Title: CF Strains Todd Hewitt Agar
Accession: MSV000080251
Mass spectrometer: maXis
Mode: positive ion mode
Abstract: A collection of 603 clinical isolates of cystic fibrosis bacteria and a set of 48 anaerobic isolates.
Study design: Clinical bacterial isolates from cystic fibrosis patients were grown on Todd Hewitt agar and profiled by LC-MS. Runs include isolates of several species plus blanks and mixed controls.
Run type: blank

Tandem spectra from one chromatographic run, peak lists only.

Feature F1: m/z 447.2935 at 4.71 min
134.031 61
149.010 128
150.945 63
174.062 54
180.064 55
200.094 55
212.992 64
222.982 71
228.980 103
229.001 72
252.115 71
262.926 57
262.994 62
273.175 75
275.044 67
280.834 57
281.944 64
289.985 64
293.104 62
294.880 65
314.176 68
323.995 66
328.090 55
330.128 54
335.040 65
335.153 72
359.942 91
447.294 999

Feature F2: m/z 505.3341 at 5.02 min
136.062 52
136.928 59
151.006 52
165.208 63
224.883 89
250.021 53
250.955 55
258.922 60
263.042 48
280.977 57
287.991 55
290.043 68
299.027 72
306.155 70
342.236 66
351.991 62
359.004 54
359.237 111
369.115 50
375.240 52
376.960 62
393.960 79
402.425 58
411.254 53
415.269 63
422.268 49
503.276 49
505.335 999

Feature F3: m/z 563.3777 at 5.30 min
129.106 119
131.001 138
135.007 140
149.010 136
152.022 111
165.986 107
213.890 92
217.144 132
224.892 99
258.957 142
283.981 92
286.933 88
289.018 142
310.894 123
319.012 144
319.055 121
336.042 101
341.273 92
359.980 109
371.932 95
389.946 119
406.700 90
433.958 97
464.128 103
506.215 99
544.761 88
561.225 97
563.378 999

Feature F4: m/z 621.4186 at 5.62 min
167.006 101
175.036 92
176.048 92
202.104 108
222.935 99
239.076 97
258.986 90
284.121 79
298.915 86
306.935 107
318.907 118
320.964 79
357.942 105
373.014 81
402.329 95
403.450 90
415.970 112
419.979 114
451.039 92
475.303 110
522.317 95
533.466 84
540.010 167
546.046 118
548.516 107
549.074 81
603.632 88
621.421 999

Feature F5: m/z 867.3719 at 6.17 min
124.036 24
175.210 46
260.948 24
276.864 27
303.289 28
323.830 23
328.159 24
366.950 36
377.091 33
388.079 25
404.897 23
414.858 25
437.188 26
438.210 22
439.966 23
447.441 30
452.993 25
453.168 999
454.172 244
455.169 130
456.165 33
457.968 23
473.165 35
597.067 25
628.455 22
686.541 26
714.036 25
737.018 26

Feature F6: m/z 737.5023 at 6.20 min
140.075 93
146.006 95
164.007 87
166.984 104
175.031 113
184.077 119
196.865 120
197.161 115
218.151 98
221.033 85
229.028 87
230.121 120
256.946 96
270.170 85
332.154 124
437.197 158
438.254 98
455.080 95
497.172 104
507.186 83
508.261 115
551.831 95
569.359 83
580.862 119
588.809 146
631.459 93
647.211 106
737.501 999

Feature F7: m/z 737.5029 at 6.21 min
86.101 140
98.987 134
115.036 124
156.068 132
157.138 155
159.080 170
164.012 142
176.035 155
230.976 122
247.073 124
254.149 137
256.067 129
273.165 185
300.203 137
313.230 142
348.049 150
420.058 122
437.194 241
454.979 152
459.238 172
483.255 119
554.951 119
600.522 140
605.041 150
713.968 150
714.967 137
733.628 172
737.503 999

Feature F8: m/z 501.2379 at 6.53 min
120.956 78
164.985 96
191.015 81
260.244 96
270.085 132
277.184 83
279.097 139
283.853 85
286.125 76
317.140 273
318.149 89
323.163 108
326.145 83
334.945 101
335.152 999
336.158 210
337.146 81
340.080 117
353.043 81
353.121 89
353.168 520
354.164 175
354.199 83
409.189 817
410.192 168
412.278 76
467.327 78
498.910 76

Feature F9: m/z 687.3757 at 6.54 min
72.878 43
141.100 36
226.119 40
317.142 89
318.151 40
328.108 40
335.150 234
336.155 49
353.168 208
353.219 48
355.176 40
389.191 42
409.189 999
409.300 40
410.192 233
411.198 53
413.175 46
413.261 44
463.151 49
468.062 58
539.278 46
549.482 51
549.516 42
592.199 38
595.327 54
631.142 38
662.343 42
685.393 65

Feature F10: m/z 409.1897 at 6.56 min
132.100 332
134.070 143
135.011 147
140.065 147
184.997 138
191.051 136
214.035 138
222.110 145
229.121 133
241.031 154
242.082 143
279.084 147
305.238 140
313.134 131
317.141 505
318.146 159
319.147 150
326.156 185
335.109 178
335.154 999
335.663 143
335.972 154
336.155 407
338.168 140
351.190 164
353.164 430
353.204 241
354.163 335

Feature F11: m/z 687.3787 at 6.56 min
175.050 86
223.047 58
223.996 59
237.217 61
258.906 58
317.146 116
318.164 61
323.150 68
335.158 341
335.197 73
336.159 105
338.158 62
353.165 218
398.082 70
402.122 65
404.877 62
409.190 999
410.197 337
411.201 105
517.164 63
520.021 67
540.195 59
549.492 59
595.043 61
595.335 117
597.332 71
599.230 69
685.441 92

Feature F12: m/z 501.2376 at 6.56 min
132.004 91
182.126 68
208.011 100
219.057 85
224.895 67
227.892 77
228.081 85
228.216 67
246.148 78
247.090 80
293.030 68
317.145 275
318.143 74
318.185 68
319.148 81
323.154 68
327.903 81
335.151 999
335.203 77
336.155 103
338.122 89
338.162 103
353.163 430
354.164 124
355.157 73
408.200 89
409.190 474
409.997 81

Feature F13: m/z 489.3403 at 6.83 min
121.112 73
133.990 118
151.111 107
166.984 86
211.180 131
222.932 113
223.045 79
225.053 85
241.112 86
291.972 73
298.184 124
302.034 75
304.995 81
323.902 105
325.112 86
332.959 85
343.115 124
354.105 109
354.891 100
373.145 100
375.021 73
378.830 103
430.226 83
430.292 92
452.121 83
461.810 115
466.950 85
489.341 999

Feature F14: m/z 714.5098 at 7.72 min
95.086 50
107.093 53
109.100 120
113.133 50
121.122 65
123.124 59
151.026 52
164.011 56
216.924 50
239.238 184
265.254 50
266.257 69
308.296 59
373.083 55
388.244 49
514.915 50
575.504 140
576.410 61
576.512 62
576.982 81
577.520 999
578.515 72
578.548 54
618.147 55
621.869 53
642.844 53
672.451 50
714.512 64

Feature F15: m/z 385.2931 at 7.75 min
96.075 66
98.973 36
103.097 98
105.074 107
167.068 65
182.151 65
204.053 81
223.045 68
223.990 74
242.283 70
270.033 55
297.933 74
303.179 65
324.325 367
325.330 98
326.328 95
341.203 70
343.820 47
345.158 89
347.834 49
349.300 65
356.819 95
367.365 77
385.294 999

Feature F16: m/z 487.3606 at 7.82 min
89.061 106
137.058 73
145.057 103
155.052 97
164.937 110
180.895 74
184.976 67
192.130 126
207.080 64
214.990 83
219.859 112
223.149 101
243.293 80
245.730 80
277.079 128
292.000 74
292.884 106
295.926 90
296.991 83
298.806 71
305.853 71
318.916 80
319.236 80
335.008 69
402.138 113
421.146 76
429.295 67
487.362 999

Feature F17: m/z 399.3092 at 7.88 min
104.978 87
118.923 82
124.048 112
154.977 109
195.010 82
198.097 103
212.212 75
228.893 96
230.909 89
237.039 57
240.230 135
255.136 68
262.102 98
283.258 73
285.104 93
293.098 102
313.736 68
315.160 116
355.202 93
379.314 71
384.138 100
397.218 46
399.311 999

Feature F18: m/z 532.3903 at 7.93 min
108.093 678
115.080 476
117.096 687
137.117 449
162.052 568
164.927 541
175.034 376
176.067 944
179.078 513
216.924 596
218.055 376
220.936 559
242.939 623
284.266 394
312.350 385
317.179 412
323.151 422
336.198 513
357.160 476
358.823 412
365.190 394
365.272 495
421.068 376
462.288 394
467.264 486
484.028 440
529.259 440
532.387 999

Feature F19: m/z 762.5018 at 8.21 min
86.099 122
101.078 185
184.075 999
185.082 214
185.989 246
186.094 156
204.159 142
242.153 178
242.187 129
243.287 126
284.138 124
330.147 286
355.221 120
355.941 113
444.230 110
453.250 124
461.318 126
480.257 165
480.296 117
507.253 126
511.372 115
592.524 165
593.541 113
613.121 115
742.495 117
758.573 129
760.576 176
762.505 512

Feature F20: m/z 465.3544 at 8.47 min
105.049 155
171.103 83
190.121 145
197.077 85
242.955 102
248.013 77
260.947 81
288.153 83
311.045 66
340.204 66
353.233 285
429.224 87
462.506 121
463.297 87
463.361 89
465.356 999

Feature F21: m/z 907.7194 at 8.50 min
116.106 40
162.076 61
164.009 47
330.049 51
334.895 44
339.282 47
352.226 43
396.208 59
422.101 43
431.229 43
433.482 43
462.895 45
465.212 43
465.268 94
465.355 999
466.360 285
467.358 110
487.925 43
515.290 50
577.552 64
580.551 44
582.262 45
618.305 47
698.489 48
722.428 40
736.470 49
813.443 41
905.646 42

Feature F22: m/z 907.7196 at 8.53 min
87.046 120
117.965 103
162.078 98
203.132 75
206.026 90
219.838 87
227.233 90
249.905 117
302.135 98
313.268 80
349.170 92
415.247 132
450.833 68
453.805 124
463.336 110
465.355 999
465.457 102
466.358 336
509.243 88
551.514 85
566.285 109
577.515 87
679.421 102
714.255 73
736.514 80
741.515 105
762.495 66
904.468 83

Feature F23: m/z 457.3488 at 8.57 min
108.041 120
112.913 128
135.006 72
161.077 95
167.109 83
168.982 106
184.903 108
206.897 119
210.928 83
261.976 95
273.973 92
283.260 79
296.247 65
297.854 128
311.286 77
383.203 84
412.286 56
413.259 117
416.028 75
426.863 93
431.199 90
457.348 999

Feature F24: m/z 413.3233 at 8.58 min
188.949 80
201.864 97
255.113 69
257.095 93
299.255 102
301.143 130
315.322 74
327.072 82
345.923 99
372.162 76
413.325 999

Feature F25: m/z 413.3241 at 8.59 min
84.082 106
102.056 125
107.045 78
137.065 87
142.169 55
153.050 106
157.088 51
172.059 73
175.039 78
176.069 62
186.113 59
204.138 103
209.082 65
214.931 62
222.229 82
240.230 70
301.115 60
317.189 62
352.362 82
410.476 70
411.435 73
413.324 999

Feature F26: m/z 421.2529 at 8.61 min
89.065 174
129.093 109
153.056 125
170.872 97
171.137 999
172.141 130
172.941 53
184.892 213
189.125 107
195.117 148
218.088 144
250.861 76
299.177 102
318.837 63
338.049 95
343.233 132
401.150 63
421.252 90

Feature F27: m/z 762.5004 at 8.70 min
97.105 65
125.004 80
163.015 55
168.985 59
177.073 54
184.074 999
184.109 89
185.078 152
221.092 67
226.975 58
238.222 66
283.265 71
302.153 107
302.193 76
342.207 55
355.079 62
392.147 66
416.346 59
423.196 63
429.229 80
441.231 57
470.906 63
481.260 63
508.279 56
590.533 62
610.755 91
760.578 126
762.502 341

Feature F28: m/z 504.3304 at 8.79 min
106.069 127
121.061 106
147.142 108
184.074 108
189.116 112
190.123 439
205.239 159
206.931 114
208.136 129
208.174 110
209.117 117
217.102 129
217.123 125
218.126 127
236.129 333
239.140 110
249.106 199
254.137 197
276.130 110
277.128 112
291.154 110
332.182 377
392.207 250
444.311 409
445.309 202
457.277 182
502.308 172
504.331 999

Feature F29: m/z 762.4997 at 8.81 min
120.967 47
125.003 69
184.073 999
185.074 153
294.249 53
297.823 57
314.169 69
371.173 74
371.200 48
376.739 48
410.895 59
415.218 48
416.349 60
505.222 78
506.254 95
511.366 58
522.380 61
577.523 60
598.476 47
602.363 51
690.431 47
692.140 65
704.415 48
731.608 70
759.562 60
760.491 50
760.578 153
762.499 313

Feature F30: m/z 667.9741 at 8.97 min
117.102 500
137.137 592
157.105 999
158.101 530
175.134 446
176.136 484
186.129 661
233.178 507
244.162 569
251.185 500
273.700 577
315.202 476
332.211 430
343.200 423
350.285 469
355.284 492
429.297 500
446.738 530
452.306 492
466.245 453
469.319 522
514.067 476
516.332 476
524.513 438
530.948 546
574.164 492
601.173 469
665.460 515

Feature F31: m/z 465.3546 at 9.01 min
121.960 109
131.095 90
137.131 90
175.877 130
184.892 154
199.128 130
209.119 156
210.052 92
219.131 139
230.248 77
237.107 135
242.952 118
272.164 96
274.155 145
321.285 71
343.318 83
352.137 94
353.227 107
377.184 77
388.123 122
394.169 154
417.279 71
425.297 92
458.160 53
463.336 88
465.352 999

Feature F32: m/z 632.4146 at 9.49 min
200.125 127
200.970 146
209.073 138
211.093 157
214.050 138
246.123 176
249.110 241
251.086 200
261.182 146
266.157 172
269.155 135
280.163 185
290.141 223
293.170 210
308.149 129
334.182 129
342.773 131
366.223 131
432.311 148
458.245 200
465.727 133
517.327 148
520.289 245
554.422 133
570.381 183
572.393 346
573.395 146
632.409 999

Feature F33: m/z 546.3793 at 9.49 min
130.924 128
137.096 116
139.078 95
157.073 114
178.098 153
179.073 145
182.089 166
183.069 267
185.081 233
192.067 112
243.085 112
279.124 114
339.212 93
347.226 99
358.165 105
370.255 92
378.181 112
411.202 118
432.224 215
434.255 162
435.245 124
437.222 105
439.229 95
490.338 92
543.431 240
544.364 118
544.429 210
546.376 999

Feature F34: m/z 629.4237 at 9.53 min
87.046 216
162.050 206
167.061 247
174.049 209
207.043 251
223.060 199
225.061 360
235.155 220
249.135 213
266.131 199
297.082 395
312.790 230
341.196 209
350.769 227
355.073 999
356.076 498
364.202 227
364.240 227
371.104 580
371.174 213
372.101 299
373.100 281
391.077 275
445.122 309
565.098 213
598.385 209
626.438 292
627.442 343

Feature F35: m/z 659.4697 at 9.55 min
132.103 140
166.096 108
199.136 102
251.084 102
269.140 142
281.087 102
295.160 110
295.919 97
312.143 93
355.179 130
382.674 136
439.210 110
465.327 95
483.398 106
486.270 91
495.271 240
513.432 95
520.333 93
551.333 339
551.504 93
582.727 91
597.387 95
607.380 93
608.394 134
621.903 101
629.496 112
655.363 129
659.473 999

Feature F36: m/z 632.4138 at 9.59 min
138.957 132
169.081 150
194.136 138
221.115 148
223.074 116
236.168 120
240.184 118
248.125 182
260.104 112
261.166 112
266.139 298
267.146 158
284.151 112
287.115 134
293.174 184
294.185 154
305.186 118
319.198 126
327.256 114
349.133 124
407.317 116
491.326 146
491.360 122
520.294 114
598.389 118
630.387 232
630.450 122
632.416 999

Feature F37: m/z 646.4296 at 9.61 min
104.047 54
111.043 56
176.140 54
207.136 73
216.099 63
220.785 50
229.106 54
234.149 137
242.856 58
262.143 100
277.989 55
280.155 100
283.113 77
340.194 51
362.161 83
363.161 68
474.287 65
475.284 58
534.308 100
537.266 58
586.411 178
586.464 51
587.413 128
589.384 52
590.404 56
643.892 51
644.428 67
646.428 999

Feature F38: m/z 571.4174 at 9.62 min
129.068 108
159.105 73
163.155 114
168.947 78
174.997 90
205.124 83
207.103 85
218.120 82
225.116 112
245.110 103
253.069 76
266.145 112
284.819 149
326.165 89
343.178 99
351.939 82
373.106 106
422.247 85
439.287 101
495.347 75
515.330 92
535.916 105
551.518 82
554.566 85
569.297 94
569.330 105
569.370 156
571.418 999

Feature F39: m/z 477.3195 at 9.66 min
83.056 98
97.099 113
113.038 139
153.056 275
154.056 82
179.182 157
239.116 107
243.194 163
264.994 98
293.190 121
294.993 90
311.290 153
329.197 102
334.019 88
339.154 111
365.196 500
366.197 88
367.236 119
393.231 82
394.411 113
420.312 127
435.442 102
441.804 115
449.437 105
458.392 86
474.507 92
475.289 100
477.317 999

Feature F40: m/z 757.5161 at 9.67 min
117.091 198
125.004 127
184.075 999
185.072 190
186.121 135
195.008 105
212.129 107
215.144 135
216.149 257
229.134 181
244.178 112
273.185 112
293.221 110
302.705 112
331.238 110
347.397 105
425.322 112
487.341 108
491.515 122
500.720 110
509.338 145
574.399 122
589.505 107
754.535 137
755.045 107
755.088 116
755.527 200
757.511 502

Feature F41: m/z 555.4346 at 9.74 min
107.050 135
124.087 125
163.111 153
169.182 121
176.066 143
180.139 174
181.121 208
190.124 172
197.080 245
206.118 237
208.132 157
208.166 120
234.112 596
234.155 125
236.129 999
252.124 429
254.141 613
303.156 296
303.199 155
333.191 155
335.124 125
386.228 343
388.262 192
391.279 364
446.250 227
498.354 355
500.362 163
553.362 153

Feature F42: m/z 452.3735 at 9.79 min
109.102 37
119.090 31
136.113 86
136.136 27
137.094 24
137.112 32
152.090 23
155.103 29
165.095 34
169.006 36
171.007 27
182.116 35
183.120 24
189.017 129
192.100 26
193.107 26
211.096 42
212.122 25
267.227 32
301.142 320
319.157 23
389.372 29
413.267 999
413.506 26
414.269 205
414.331 28
415.068 26
417.380 28

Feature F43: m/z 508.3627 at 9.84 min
83.906 68
116.074 78
118.085 150
134.093 70
149.024 999
150.031 165
155.069 49
167.034 215
168.033 90
222.857 62
226.828 86
229.121 62
239.155 59
257.880 85
329.240 90
339.139 70
339.175 59
381.341 39
413.167 70
505.275 73
505.333 114
505.387 70
506.344 73
508.363 121

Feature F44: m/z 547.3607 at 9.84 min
146.078 87
157.085 999
157.138 55
158.085 100
158.111 116
159.097 87
160.036 62
204.170 48
248.132 54
258.228 92
280.158 52
301.142 151
302.151 81
313.289 75
368.264 65
412.468 67
412.848 68
413.266 666
414.273 270
414.433 68
415.272 138
416.272 84
416.665 82
445.328 82
545.363 46
545.392 59
545.436 79
545.486 154

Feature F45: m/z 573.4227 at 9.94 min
87.046 124
99.044 120
114.897 154
133.087 122
147.045 139
175.107 126
179.147 116
193.093 120
195.073 128
202.118 116
210.086 133
211.102 219
211.145 151
220.130 120
224.055 145
247.105 545
248.094 242
299.218 133
321.291 116
331.238 154
339.205 122
349.173 133
359.249 130
377.242 175
460.266 170
461.303 402
512.375 156
573.425 999

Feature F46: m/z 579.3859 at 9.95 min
114.133 71
145.100 88
158.965 72
178.167 64
193.090 108
211.099 88
255.107 72
282.279 122
301.147 79
336.205 81
351.976 68
381.244 70
385.151 81
424.166 82
435.234 82
465.248 80
467.104 67
467.269 144
477.403 76
523.324 75
538.399 85
554.969 81
561.417 66
577.327 67
577.375 170
577.435 99
577.520 82
579.388 999

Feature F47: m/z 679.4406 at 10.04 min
108.086 117
157.108 124
186.121 105
215.150 122
237.072 115
239.091 213
269.147 102
280.091 105
284.802 137
285.811 115
294.129 110
342.773 105
353.263 115
371.230 124
416.913 108
465.338 252
477.314 105
506.921 105
578.478 151
584.561 102
611.570 102
637.480 124
660.446 113
676.443 146
676.968 137
677.410 887
677.494 125
679.438 999

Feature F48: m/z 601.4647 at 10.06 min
116.070 54
146.911 51
154.097 59
162.054 67
175.042 54
184.893 71
216.930 79
221.036 60
226.873 58
242.850 55
278.185 60
295.201 55
312.885 60
361.245 55
364.240 64
396.822 69
421.253 76
422.015 54
422.250 54
434.285 60
473.230 58
525.981 60
545.383 57
562.553 58
567.648 58
598.399 119
599.858 75
601.468 999

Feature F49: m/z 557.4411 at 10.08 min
113.066 36
133.087 56
162.047 31
163.049 26
184.888 36
206.195 30
229.121 22
272.131 34
282.295 35
325.894 27
342.258 26
351.943 26
355.165 31
359.212 28
366.375 27
395.137 43
432.841 27
441.306 30
447.294 35
455.895 27
456.978 27
489.283 23
498.210 21
546.870 23
551.272 32
555.377 42
555.434 28
557.440 999

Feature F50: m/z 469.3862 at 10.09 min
105.072 86
109.971 70
154.083 66
155.074 91
176.069 67
181.178 58
184.896 148
187.118 49
195.101 116
199.875 69
212.253 95
243.250 51
243.954 54
259.108 66
268.171 95
273.090 57
275.100 54
283.275 57
311.087 98
360.917 97
427.293 63
431.324 67
466.359 83
466.431 57
466.495 54
467.256 57
467.336 55
469.389 999

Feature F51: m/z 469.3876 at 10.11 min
96.013 14
162.993 12
173.119 12
184.889 10
197.158 14
261.009 14
298.342 11
337.030 17
343.911 11
366.192 18
373.126 16
394.892 13
399.114 9
409.109 16
416.337 18
421.211 22
424.797 22
443.330 17
452.438 14
464.725 13
466.237 10
466.551 13
467.535 16
469.387 999
